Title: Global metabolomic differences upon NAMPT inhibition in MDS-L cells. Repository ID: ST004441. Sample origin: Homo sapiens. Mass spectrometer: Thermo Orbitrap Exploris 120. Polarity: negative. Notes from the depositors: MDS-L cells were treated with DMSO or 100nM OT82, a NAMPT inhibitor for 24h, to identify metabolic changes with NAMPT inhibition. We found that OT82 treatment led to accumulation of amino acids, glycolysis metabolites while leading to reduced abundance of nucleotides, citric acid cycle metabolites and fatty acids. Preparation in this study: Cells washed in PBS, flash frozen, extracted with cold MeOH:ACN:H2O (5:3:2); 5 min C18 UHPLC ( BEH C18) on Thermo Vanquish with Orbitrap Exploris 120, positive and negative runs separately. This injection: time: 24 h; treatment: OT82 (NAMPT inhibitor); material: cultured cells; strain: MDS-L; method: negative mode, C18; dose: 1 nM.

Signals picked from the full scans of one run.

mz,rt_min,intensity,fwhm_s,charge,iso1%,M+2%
305.082,2.02,1.2e5,2,-,-,-
445.138,2.02,8.5e4,15,-,-,-
191.071,2.02,6.7e4,4,-,-,-
455.229,2.02,5.9e4,2,-,-,-
343.231,2.02,4.4e4,2,-,-,-
136.967,2.02,4.1e4,2,-,-,-
469.283,2.03,2.9e5,2,-,-,-
214.833,2.03,2.1e5,8,-,-,-
149.945,2.03,1.6e5,7,-,-,-
513.310,2.03,1.1e5,1,-,-,-
156.912,2.03,7.8e4,10,-,-,-
481.246,2.03,6.9e4,4,-,-,-
105.955,2.03,5.9e4,8,-,-,-
183.103,2.03,5.4e4,4,-,-,-
249.841,2.03,4.8e4,3,-,-,-
221.800,2.03,4.1e5,7,-,-,-
147.947,2.03,3.3e5,11,-,-,-
136.863,2.03,1.6e5,2,-,-,-
211.127,2.03,9.6e4,17,-,-,-
174.887,2.03,6.9e4,16,-,-,-
243.160,2.03,4.5e4,3,-,-,-
209.004,2.03,4.0e4,4,-,-,-
208.062,2.04,2.8e5,2,-,-,-
761.517,2.04,1.5e5,12,-,-,-
395.247,2.04,1.4e5,2,-,-,-
216.830,2.04,8.4e4,8,-,-,-
371.226,2.04,7.6e4,18,-,-,-
361.187,2.04,5.4e4,6,-,-,-
128.960,2.04,4.9e4,2,-,-,-
485.239,2.04,3.9e4,3,-,-,-
329.197,2.04,6.9e4,11,-,-,-
418.172,2.04,4.2e4,2,-,-,-
815.564,2.04,3.8e4,2,-,-,-
329.233,2.05,3.0e5,2,1,19,-
177.056,2.05,9.6e4,4,-,-,-
439.273,2.05,9.2e4,1,-,-,-
229.181,2.05,3.0e5,2,1,17,-
449.249,2.05,1.9e5,2,-,-,-
198.059,2.05,1.8e5,2,-,-,-
490.281,2.05,1.4e5,2,-,-,-
245.845,2.05,1.1e5,6,-,-,-
403.270,2.05,6.9e4,2,-,-,-
365.088,2.05,6.7e4,3,-,-,-
297.244,2.05,4.5e4,3,-,-,-
805.579,2.06,1.8e5,9,-,-,-
297.047,2.06,1.4e5,2,-,-,-
762.529,2.06,1.4e5,11,-,-,-
325.166,2.06,1.3e5,4,-,-,-
478.294,2.06,1.2e5,3,-,-,-
238.877,2.06,7.6e4,8,-,-,-
774.529,2.06,7.6e4,9,-,-,-
347.171,2.06,6.2e4,4,-,-,-
219.103,2.06,6.1e4,2,-,-,-
187.134,2.06,4.6e4,4,-,-,-
788.545,2.06,4.0e5,12,-,-,-
760.513,2.06,3.3e5,11,-,-,-
812.545,2.06,2.2e5,12,1,59,-
215.051,2.06,2.1e5,2,-,-,-
136.863,2.06,1.7e5,3,-,-,-
409.262,2.06,9.7e4,4,-,-,-
247.843,2.06,9.6e4,7,-,-,-
866.591,2.06,6.6e4,5,-,-,-
213.077,2.06,5.3e4,6,-,-,-
521.119,2.06,4.4e4,2,-,-,-
293.175,2.06,3.4e5,2,1,16,-
482.255,2.06,1.7e5,4,-,-,-
180.957,2.06,1.2e5,11,-,-,-
271.192,2.06,1.1e5,2,-,-,-
449.751,2.06,1.0e5,3,-,-,-
389.237,2.06,9.6e4,13,-,-,-
315.218,2.06,7.3e4,4,-,-,-
796.546,2.06,4.4e4,3,-,-,-
305.176,2.07,3.3e5,2,1,23,-
205.087,2.07,9.0e4,4,-,-,-
459.294,2.07,8.1e4,3,-,-,-
165.092,2.07,6.8e4,2,-,-,-
503.108,2.07,6.2e4,6,-,-,-
762.585,2.07,6.1e4,4,-,-,-
405.213,2.07,4.5e4,1,-,-,-
317.124,2.07,4.2e4,3,-,-,-
838.561,2.07,2.5e5,10,1,54,-
810.529,2.07,2.5e5,11,1,52,-
778.561,2.07,2.3e5,11,-,-,-
789.548,2.07,2.1e5,12,-,-,-
166.051,2.07,1.9e5,4,-,-,-
462.257,2.07,1.3e5,3,-,-,-
802.560,2.07,1.0e5,11,-,-,-
764.544,2.07,9.3e4,12,-,-,-
869.610,2.07,7.6e4,11,-,-,-
116.934,2.07,7.6e4,13,-,-,-
122.025,2.07,6.6e4,5,-,-,-
179.071,2.07,6.3e4,2,-,-,-
758.497,2.07,4.1e4,2,-,-,-
790.561,2.08,3.1e5,10,-,-,-
834.529,2.08,2.6e5,11,-,-,-
189.092,2.08,2.3e5,2,-,-,-
193.087,2.08,2.0e5,2,-,-,-
786.529,2.08,1.9e5,11,-,-,-
177.092,2.08,1.6e5,4,-,-,-
871.691,2.08,1.0e5,10,1,44,-
